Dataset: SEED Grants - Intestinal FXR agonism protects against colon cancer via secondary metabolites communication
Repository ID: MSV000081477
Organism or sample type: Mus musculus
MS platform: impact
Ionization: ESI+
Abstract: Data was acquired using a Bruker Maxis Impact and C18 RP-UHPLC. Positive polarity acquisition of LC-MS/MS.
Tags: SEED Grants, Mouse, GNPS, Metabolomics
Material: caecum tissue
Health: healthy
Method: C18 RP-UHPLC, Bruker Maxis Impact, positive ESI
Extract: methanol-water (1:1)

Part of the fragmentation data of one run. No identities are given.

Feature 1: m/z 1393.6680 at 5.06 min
mz,intensity
114.0579,15
229.0821,28
244.0929,51
245.0933,15
246.1076,55
339.1286,13
357.1432,100
470.2270,32
553.2751,20
571.2826,16
572.2639,16
687.3528,16
1357.8944,14
1393.6479,33

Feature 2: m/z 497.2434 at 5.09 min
mz,intensity
196.1124,100
197.1152,14
210.1278,98
211.1305,13

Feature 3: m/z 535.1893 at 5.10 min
mz,intensity
182.0965,100
183.0999,14
262.0535,40
263.0559,5

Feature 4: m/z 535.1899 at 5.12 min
mz,intensity
182.0960,100
183.0995,12
262.0539,38
263.0581,4

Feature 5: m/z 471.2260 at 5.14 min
mz,intensity
146.0599,8
164.0697,10
170.0948,5
182.0979,7
194.0974,5
198.0914,100
199.0942,17
274.1434,26
275.1519,5

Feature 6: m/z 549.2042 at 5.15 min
mz,intensity
194.0956,49
195.1041,44
196.1108,6
210.1274,4
276.0688,100
277.0729,14

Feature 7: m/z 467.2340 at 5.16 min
mz,intensity
182.0963,10
194.0959,100
195.1022,18
196.1107,7
198.0909,27
274.1462,5

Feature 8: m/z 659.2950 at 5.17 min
mz,intensity
210.1277,100
211.1312,13
483.2628,13
484.2655,5
659.2944,6

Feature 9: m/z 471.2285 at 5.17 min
mz,intensity
146.0625,5
160.0717,5
161.1333,5
162.1001,5
164.0718,11
182.0967,54
183.0998,5
185.1332,5
195.0992,9
196.1124,13
198.0918,100
199.0941,17
274.1426,29
275.1470,6

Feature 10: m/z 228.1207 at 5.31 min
mz,intensity
165.0704,30
166.0755,7
167.0724,7
174.0553,8
180.0824,9
181.0873,8
182.0963,100
183.1011,19
198.0677,16

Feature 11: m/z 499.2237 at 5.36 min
mz,intensity
149.1334,5
182.0949,8
183.0967,5
196.1093,16
210.0910,100
210.1246,19
211.0943,28
211.1315,8
226.1269,18
227.1254,8
235.1557,5
256.1347,5
497.2458,6
497.3284,9

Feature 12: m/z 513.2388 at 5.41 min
mz,intensity
182.0962,35
183.0818,7
183.0967,6
210.1277,19
224.1072,100
225.1099,15
256.1316,4

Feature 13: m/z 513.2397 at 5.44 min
mz,intensity
196.1115,17
210.1277,100
211.1302,15
224.1076,9

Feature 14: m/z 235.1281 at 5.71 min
mz,intensity
163.0625,5
165.0693,6
180.0820,5
181.0884,7
182.0967,100
183.0994,16
196.1124,38
197.1166,8

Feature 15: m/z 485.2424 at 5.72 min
mz,intensity
182.0959,10
183.0816,7
196.1121,37
210.0914,100
211.0947,17

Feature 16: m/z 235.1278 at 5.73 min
mz,intensity
165.0701,5
169.0895,4
180.0806,5
181.0880,7
182.0962,100
183.0995,17
196.1113,33
197.1176,7

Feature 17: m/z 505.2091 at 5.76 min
mz,intensity
161.1318,5
162.1371,4
182.0945,6
196.1216,4
197.1165,9
201.1644,4
210.0911,32
210.1231,7
211.0939,13
212.0982,4
224.1044,4
416.4701,3
469.3360,4
505.2077,100

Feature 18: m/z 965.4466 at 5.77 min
mz,intensity
136.0750,5
210.0909,100
211.0925,12
483.2258,15
484.2306,7
505.2107,5

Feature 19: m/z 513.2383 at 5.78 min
mz,intensity
146.0607,13
148.0766,17
158.0609,5
164.0711,19
178.0859,5
198.0915,61
199.0951,12
240.1021,79
241.1061,10
274.1437,100
275.1464,17
276.1577,8

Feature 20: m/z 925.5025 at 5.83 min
mz,intensity
127.0390,7
141.0180,17
145.0495,19
189.1644,7
201.1622,8
203.1796,12
217.1947,15
365.3198,7
405.3503,25
406.3560,11
423.3617,100
424.3650,38
425.3712,7
599.3934,6

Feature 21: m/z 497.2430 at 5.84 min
mz,intensity
182.0967,40
183.0811,9
224.1070,100
225.1113,15

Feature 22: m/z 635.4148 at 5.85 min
mz,intensity
131.0866,10
141.0221,20
159.1161,11
163.1520,8
177.1651,8
210.1268,9
219.1732,9
229.1899,8
243.2121,11
274.1111,10
423.3699,15
424.3634,8
441.3700,13
633.3554,100

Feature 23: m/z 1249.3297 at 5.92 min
mz,intensity
187.1085,100
209.0925,14
210.1299,10
242.1900,8
298.1397,10
300.1590,12
316.1510,27
317.1551,11
334.1665,9
632.3003,11
704.3412,10
1143.9678,9
1144.2808,13
1187.6040,8

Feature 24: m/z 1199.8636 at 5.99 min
mz,intensity
413.2658,7
415.2816,100
416.2851,25
433.2918,25
434.2960,6
807.5726,18
808.5762,8

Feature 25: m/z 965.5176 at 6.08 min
mz,intensity
196.1117,4
210.1281,56
211.1325,7
483.2645,100
484.2676,35
485.2698,6
505.2434,12

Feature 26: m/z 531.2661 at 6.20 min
mz,intensity
196.1117,35
197.1166,9
210.1276,100
211.1297,11
439.2760,15
528.3608,7
529.3782,5

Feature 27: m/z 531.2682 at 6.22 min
mz,intensity
128.0686,7
173.1311,9
194.9270,7
196.1125,56
200.1353,6
210.1275,100
211.1280,19
242.2483,8
245.1606,7
342.1912,7
439.2771,19
528.3630,21
529.3754,21
531.2610,10

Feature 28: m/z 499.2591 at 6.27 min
mz,intensity
146.0600,7
178.0873,5
197.0839,9
212.1073,100
213.1111,17
288.1590,14

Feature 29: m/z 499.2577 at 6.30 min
mz,intensity
210.1277,21
212.1068,100
213.1096,14
238.1215,4
288.1588,11
289.1582,4

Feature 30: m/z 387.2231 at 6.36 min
mz,intensity
84.0802,6
85.0354,6
101.1103,7
145.1012,6
159.1155,8
190.0837,18
194.0942,7
196.1116,100
197.1176,20
198.1180,6
210.1309,54
211.1385,21
295.2232,7
325.1103,6

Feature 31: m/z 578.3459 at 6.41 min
mz,intensity
89.0077,7
107.0191,12
114.0365,9
133.0325,26
145.0593,11
150.0583,18
179.0381,33
196.1118,22
197.1143,13
256.2624,100
257.2653,14
298.2718,10
308.2560,42
371.2590,9

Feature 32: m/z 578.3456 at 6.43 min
mz,intensity
106.0493,8
133.0327,14
150.0593,7
163.0728,12
177.0363,7
177.1619,9
179.0370,37
184.9731,7
196.1128,26
256.2639,100
257.2653,13
308.2561,29
388.2859,21
560.3353,9

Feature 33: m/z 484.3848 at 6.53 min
mz,intensity
89.0633,7
177.1165,10
182.1041,8
187.1466,8
195.0081,7
196.1133,100
197.1164,19
210.1285,24
211.1308,9
217.1377,9
219.1342,7
249.0415,6
289.1804,6
421.3055,7

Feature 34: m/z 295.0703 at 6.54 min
mz,intensity
138.9776,42
156.9854,4
174.9973,26
183.0346,13
185.0513,6
217.0234,100
218.0263,22
219.0225,6
293.2940,6
295.0693,25

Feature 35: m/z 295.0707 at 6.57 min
mz,intensity
138.9770,56
174.9973,20
183.0351,8
184.0727,4
185.0495,5
217.0231,100
218.0271,17
219.0196,8
293.2987,11
295.0714,37

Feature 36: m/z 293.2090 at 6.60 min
mz,intensity
138.9773,41
174.9982,32
176.0003,4
183.0357,10
185.0506,11
217.0244,100
218.0250,6
261.0937,5

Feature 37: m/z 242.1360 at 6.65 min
mz,intensity
131.0494,5
146.0580,5
180.0797,10
181.0868,10
182.0972,100
183.0990,17
196.1117,72
197.1170,14

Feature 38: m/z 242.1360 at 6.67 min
mz,intensity
131.0495,5
146.0616,8
154.0766,6
180.0837,5
181.0883,9
182.0968,100
183.0996,17
196.1114,51
197.1202,8

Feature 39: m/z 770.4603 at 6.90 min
mz,intensity
145.0605,79
445.3678,39
446.3749,21
461.3452,23
485.3436,22
503.3587,37
520.3803,65
605.3948,21
623.4086,100
624.4112,41
625.4016,20
677.4150,36
752.4441,23
753.4569,21

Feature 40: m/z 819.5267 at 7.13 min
mz,intensity
210.1276,29
497.2793,22
498.2814,6
519.2607,100
520.2642,35
521.2682,6

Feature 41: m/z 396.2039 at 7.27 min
mz,intensity
173.0112,62
177.0057,42
185.0098,28
187.0259,52
189.0055,50
201.0427,34
203.0231,44
215.0574,100
217.0510,40
229.0714,29
271.0858,31
284.0917,76
371.1848,75
373.1879,30

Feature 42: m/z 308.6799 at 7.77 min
mz,intensity
194.0955,4
195.1022,4
196.1127,97
197.1138,16
210.1278,100
211.1310,22
250.1086,5
264.1252,8
265.1344,50
266.1375,7

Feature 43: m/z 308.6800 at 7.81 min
mz,intensity
194.0937,6
195.1019,8
196.1117,100
197.1136,25
210.1283,99
211.1290,25
218.8684,6
263.1164,5
264.1274,14
265.1334,51
266.1388,9

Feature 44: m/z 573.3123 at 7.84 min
mz,intensity
196.1134,15
210.1283,100
211.1308,17

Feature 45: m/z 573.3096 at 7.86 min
mz,intensity
196.1126,15
210.1274,100
211.1322,15

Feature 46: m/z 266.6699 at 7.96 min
mz,intensity
170.0976,5
181.0858,5
182.0946,5
183.1053,5
184.1117,4
196.1117,100
197.1149,12
212.1356,7
223.0853,5
224.0948,40
225.0972,6
229.1133,6
239.1199,21
259.1604,5

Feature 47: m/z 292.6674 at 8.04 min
mz,intensity
154.0760,5
196.1133,100
197.1180,23
210.1304,19
211.1276,8
263.1178,7
264.1286,6

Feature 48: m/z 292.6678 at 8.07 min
mz,intensity
135.1049,7
159.0104,5
169.0949,6
182.0919,8
196.1116,100
197.1156,22
210.1245,20
211.1289,13
217.0279,5
227.8900,5
235.8874,7
263.1180,13
264.1277,13
267.0941,5

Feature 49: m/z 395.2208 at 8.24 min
mz,intensity
131.0015,32
142.9999,27
148.9638,28
157.0190,26
170.9957,45
174.9903,98
176.9854,37
177.0074,56
181.0544,26
185.0118,27
189.0056,100
191.0059,26
191.0183,30
203.0219,28

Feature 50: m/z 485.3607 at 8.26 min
mz,intensity
166.0510,2
187.0367,11
188.0400,6
191.9469,2
196.1158,7
197.1171,7
210.1307,2
242.2140,2
291.8858,2
330.0070,2
352.1225,2
443.2461,2
467.2994,3
485.3620,100

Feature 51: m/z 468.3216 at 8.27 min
mz,intensity
151.0776,27
167.0936,8
180.0798,7
192.1176,9
196.0919,8
213.0848,13
286.9516,7
317.2455,9
318.2482,8
319.2539,16
319.2742,14
370.1404,9
411.0916,8
468.3228,100

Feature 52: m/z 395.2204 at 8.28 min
mz,intensity
116.9757,32
148.9605,29
158.9996,33
170.9951,27
173.0101,53
174.9904,100
176.9827,29
181.0502,36
185.0113,37
189.0069,87
191.0014,31
191.0235,30
199.0241,31
203.0217,54

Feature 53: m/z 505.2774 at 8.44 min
mz,intensity
196.1119,66
197.1154,10
209.1222,7
210.1287,100
211.1325,12
361.7032,4
495.2654,24
496.2627,7

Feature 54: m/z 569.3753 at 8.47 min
mz,intensity
196.1139,33
197.1177,10
210.1281,100
211.1329,10
569.3749,29

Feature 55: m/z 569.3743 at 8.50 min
mz,intensity
196.1115,50
197.1137,5
210.1286,100
211.1323,20
569.3741,36

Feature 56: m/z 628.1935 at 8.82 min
mz,intensity
210.1269,16
223.0656,52
225.0442,51
266.9939,14
285.0085,43
299.0622,59
300.0608,18
303.0215,18
355.0691,100
356.0687,52
359.0290,35
371.1050,14
372.1022,15
373.0792,16

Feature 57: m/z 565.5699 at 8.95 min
mz,intensity
175.0299,6
194.9930,6
240.8929,6
254.9445,6
281.3002,17
282.2815,95
282.3367,6
283.2802,11
299.3038,23
309.3287,27
310.3117,100
311.3145,16
327.3370,16
367.3320,6

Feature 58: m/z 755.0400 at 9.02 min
mz,intensity
117.0935,100
157.1261,42
162.9084,22
175.1350,46
184.0746,20
186.1233,23
255.1566,18
313.1963,28
331.2120,27
371.1599,20
371.2433,37
389.2545,59
447.2833,38
679.4639,34

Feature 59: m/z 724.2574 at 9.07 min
mz,intensity
667.2010,8
683.2323,100
684.2389,39
685.2296,57
686.2350,12

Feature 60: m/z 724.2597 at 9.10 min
mz,intensity
683.2328,100
684.2307,26
685.2266,42
686.2254,8
